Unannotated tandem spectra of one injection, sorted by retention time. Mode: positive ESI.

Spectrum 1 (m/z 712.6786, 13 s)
strong (>30%): 206.894 208.891 216.922 264.852
medium (5-30%): 158.964 196.864 218.920 226.952 254.824 256.822 258.818 266.848 324.807 332.840 382.766 390.799 392.796 394.794

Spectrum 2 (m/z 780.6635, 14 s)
strong (>30%): 216.922 392.795
medium (5-30%): 158.963 206.892 208.891 218.919 226.949 254.823 256.822 264.852 266.851 334.836 382.768 384.764 390.798 400.829 402.826 448.753

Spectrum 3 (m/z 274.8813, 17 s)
strong (>30%): 273.168
medium (5-30%): 151.000 164.106 166.996 185.005 189.015 194.991 213.001 273.129
weak (<5%): 151.074 157.016 168.000 183.029 195.995 197.050 241.073 259.088 273.239

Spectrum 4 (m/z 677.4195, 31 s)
strong (>30%): 269.136
medium (5-30%): 266.171 270.141 291.120 431.277
weak (<5%): 355.278 397.239

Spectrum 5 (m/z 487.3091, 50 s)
strong (>30%): 355.263 356.268
medium (5-30%): 147.116 213.163 273.185 337.251 373.273
weak (<5%): 145.102 159.117 161.133 199.148 227.142 227.177 245.154 259.169 261.184 319.243 357.269

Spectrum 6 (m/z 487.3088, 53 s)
strong (>30%): 355.262 356.265
medium (5-30%): 213.162 227.179 245.153 373.272
weak (<5%): 159.115 161.132 199.146 227.142 247.169 254.201 261.185 273.187 319.245 337.251 357.270 374.276

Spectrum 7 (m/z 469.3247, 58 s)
strong (>30%): 355.264 356.266
medium (5-30%): 145.100 213.165 227.141 245.148 259.164 261.182 323.141 337.248 373.280 409.223 429.232 431.272 447.244 465.255 466.250

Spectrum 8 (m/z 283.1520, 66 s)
strong (>30%): 240.232
medium (5-30%): 183.175 241.238
weak (<5%): 162.971 254.247

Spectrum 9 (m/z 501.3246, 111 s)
strong (>30%): 369.279 370.284
medium (5-30%): 213.162 227.143 227.180 259.170 319.240 337.248 371.287 387.290 388.297
weak (<5%): 157.101 159.119 185.133 237.108 241.197 283.155 338.257

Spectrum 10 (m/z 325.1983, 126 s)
strong (>30%): 152.061 153.068 215.026 233.036 251.048
medium (5-30%): 168.058 168.916 169.062 171.081 179.084 186.927 188.927 223.076 228.093 229.101 234.040 325.198

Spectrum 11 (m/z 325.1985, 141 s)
strong (>30%): 152.061 153.069 215.023 233.035 251.046
medium (5-30%): 167.082 168.055 171.078 175.014 179.059 181.078 195.080 223.077 227.086 228.090 229.102 252.050 325.198

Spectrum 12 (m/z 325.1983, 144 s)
strong (>30%): 152.061 153.069 215.024 228.093 233.036 251.046 325.197
medium (5-30%): 154.072 155.067 167.084 168.056 169.064 171.077 178.075 216.031 223.070 229.099 252.050

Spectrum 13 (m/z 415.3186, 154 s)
strong (>30%): 337.204 341.094
medium (5-30%): 241.113 245.154 247.048 259.123 319.195 338.208 339.235 353.178 355.218 355.261 356.219 373.225 413.230

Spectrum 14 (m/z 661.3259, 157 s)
strong (>30%): 321.240 363.076
medium (5-30%): 322.246 343.223 361.176 364.078
weak (<5%): 191.067 321.153 323.151 344.235 359.214 362.174 363.202 365.149 365.229 367.161

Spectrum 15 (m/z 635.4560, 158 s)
strong (>30%): 337.204 341.093 355.216
medium (5-30%): 223.098 259.122 295.113 319.193 321.239 339.195 341.208 356.218 373.226 635.465
weak (<5%): 241.108 338.208 339.146 342.096 357.219

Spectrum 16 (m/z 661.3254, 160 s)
strong (>30%): 321.240 363.076
medium (5-30%): 322.246 343.218 364.083
weak (<5%): 321.169 323.190 353.172 361.176 363.285 365.133 381.081 627.426

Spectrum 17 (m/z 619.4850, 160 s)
strong (>30%): 321.238 339.238 540.005
medium (5-30%): 303.217 322.242 331.953 340.241 341.236 357.249 393.969 413.975 415.976 455.985 475.996 477.989 558.016 603.456
weak (<5%): 351.959

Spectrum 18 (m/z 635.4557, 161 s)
strong (>30%): 341.094 355.215
medium (5-30%): 241.114 259.121 321.241 337.205 338.206 339.193 356.219 373.227
weak (<5%): 223.104 235.128 295.107 295.151 319.195 340.197 357.219 635.450

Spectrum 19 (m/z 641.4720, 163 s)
strong (>30%): 341.094 343.222
medium (5-30%): 321.238 342.098 344.223 355.214
weak (<5%): 167.083 209.078 301.136 301.169 339.190 341.203 343.098 359.209 603.463 604.457 605.449 621.470

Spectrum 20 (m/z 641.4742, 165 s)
strong (>30%): 341.093 343.223
medium (5-30%): 342.097 344.225
weak (<5%): 301.138 321.240 337.207 339.241 340.195 341.205 343.098 345.225 355.215 359.206 361.215 603.448 605.459 639.398

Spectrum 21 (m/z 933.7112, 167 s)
strong (>30%): 355.216 635.457 636.458
medium (5-30%): 337.204 343.222 356.219 373.224 637.460
weak (<5%): 338.202 357.221 359.208

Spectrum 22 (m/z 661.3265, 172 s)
strong (>30%): 321.240 363.075
medium (5-30%): 319.224 322.243 364.080
weak (<5%): 193.083 269.138 319.148 320.243 321.172 323.147 323.245 325.129 355.214 361.178 365.083 381.082 659.418

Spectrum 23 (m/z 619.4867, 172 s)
strong (>30%): 477.990 540.005 558.018
medium (5-30%): 289.944 291.938 321.234 331.953 339.238 351.963 352.946 353.957 393.972 395.965 413.974 415.969 455.988 475.994 541.011

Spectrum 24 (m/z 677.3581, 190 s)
strong (>30%): 323.257 377.092
medium (5-30%): 321.236 323.149 324.253 325.199 345.234 367.244 378.097 677.352
weak (<5%): 195.096 235.127 323.224 325.128 375.231 378.254 379.243 395.090

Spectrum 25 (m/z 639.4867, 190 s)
strong (>30%): 339.221 357.231 358.235 375.240
medium (5-30%): 321.208 323.256 324.250 337.237 338.236 340.223 355.263 359.240 376.242 639.492
weak (<5%): 181.079 199.103 295.115 341.217

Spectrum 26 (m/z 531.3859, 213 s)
strong (>30%): 531.386
medium (5-30%): 528.360
weak (<5%): 197.075 349.179 529.357

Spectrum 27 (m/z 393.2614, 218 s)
strong (>30%): 195.098 209.115 393.261
medium (5-30%): 145.100 147.118 210.123 223.130 279.162 281.199 299.202 317.221 391.254

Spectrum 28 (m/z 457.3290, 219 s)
strong (>30%): 457.331
medium (5-30%): 181.080 197.073 209.076 247.091 267.236 296.291 455.273
weak (<5%): 195.098

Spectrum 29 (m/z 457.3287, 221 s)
strong (>30%): 457.327
medium (5-30%): 181.084 197.084 247.088 296.290
weak (<5%): 163.146 195.099 209.078 237.110 265.100 267.230

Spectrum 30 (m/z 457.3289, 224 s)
strong (>30%): 457.328
medium (5-30%): 267.231 279.191 296.290 383.143 455.318
weak (<5%): 181.084 197.077 209.078 251.123 253.106 283.113 297.294 343.221 402.331 421.287 455.199 455.269

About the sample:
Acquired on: maXis
Study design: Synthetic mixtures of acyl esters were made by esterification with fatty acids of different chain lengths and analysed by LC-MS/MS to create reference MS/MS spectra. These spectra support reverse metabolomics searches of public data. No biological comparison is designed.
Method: LC-MS/MS, maXis Q-ToF, positive mode
Run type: standard
Material: synthetic acyl ester mixture with fatty acid C15:1
Data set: Synthetic mixtures of acyl esters
